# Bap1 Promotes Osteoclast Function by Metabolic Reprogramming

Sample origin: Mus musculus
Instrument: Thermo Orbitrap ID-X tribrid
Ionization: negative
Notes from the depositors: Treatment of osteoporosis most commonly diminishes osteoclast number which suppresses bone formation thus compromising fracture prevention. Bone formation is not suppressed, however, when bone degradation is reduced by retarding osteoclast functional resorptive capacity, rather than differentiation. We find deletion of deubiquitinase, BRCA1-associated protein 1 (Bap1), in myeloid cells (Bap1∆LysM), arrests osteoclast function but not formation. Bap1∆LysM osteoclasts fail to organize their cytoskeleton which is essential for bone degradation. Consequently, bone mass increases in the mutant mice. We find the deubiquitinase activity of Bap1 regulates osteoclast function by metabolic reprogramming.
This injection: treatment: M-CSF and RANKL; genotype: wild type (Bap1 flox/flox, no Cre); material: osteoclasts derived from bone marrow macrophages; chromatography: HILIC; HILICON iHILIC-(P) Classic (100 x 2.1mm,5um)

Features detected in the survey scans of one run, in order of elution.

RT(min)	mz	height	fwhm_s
14.26	99.020	2.4e4	8
14.32	74.025	2.4e4	12
14.32	135.045	1.3e4	12
14.32	109.041	9.3e3	53
14.32	86.025	7.2e3	144
14.32	147.030	2.5e3	103
14.35	91.040	1.6e4	16
14.35	115.051	1.3e4	14
14.35	100.040	8.5e3	43
14.35	95.980	6.8e3	57
14.42	135.045	1.3e4	12
14.45	88.004	8.1e3	12
14.45	151.061	3.2e3	18
14.52	126.905	9.8e3	27
14.52	125.036	5.3e3	211
14.55	89.024	4.7e4	27
14.55	112.052	2.1e4	29
14.55	116.928	1.5e4	43
14.55	88.004	7.4e3	12
14.55	93.019	3.9e3	20
14.58	196.939	3.5e4	29
14.58	128.035	2.9e4	31
14.58	116.035	1.3e4	14
14.58	96.970	1.2e4	20
14.58	109.041	9.3e3	22
14.62	121.041	2.0e4	47
14.62	135.045	1.4e4	12
14.62	91.030	1.2e4	29
14.62	97.041	1.1e4	18
14.62	117.004	2.8e3	94
14.65	112.052	1.9e4	27
14.65	133.052	1.8e3	18
14.68	124.040	9.1e3	27
14.68	120.057	3.9e3	170
14.71	144.975	2.2e4	20
14.71	116.035	1.3e4	25
14.71	88.004	8.3e3	14
14.71	173.496	4.4e3	33
14.71	93.019	3.9e3	10
14.75	80.965	8.8e3	23
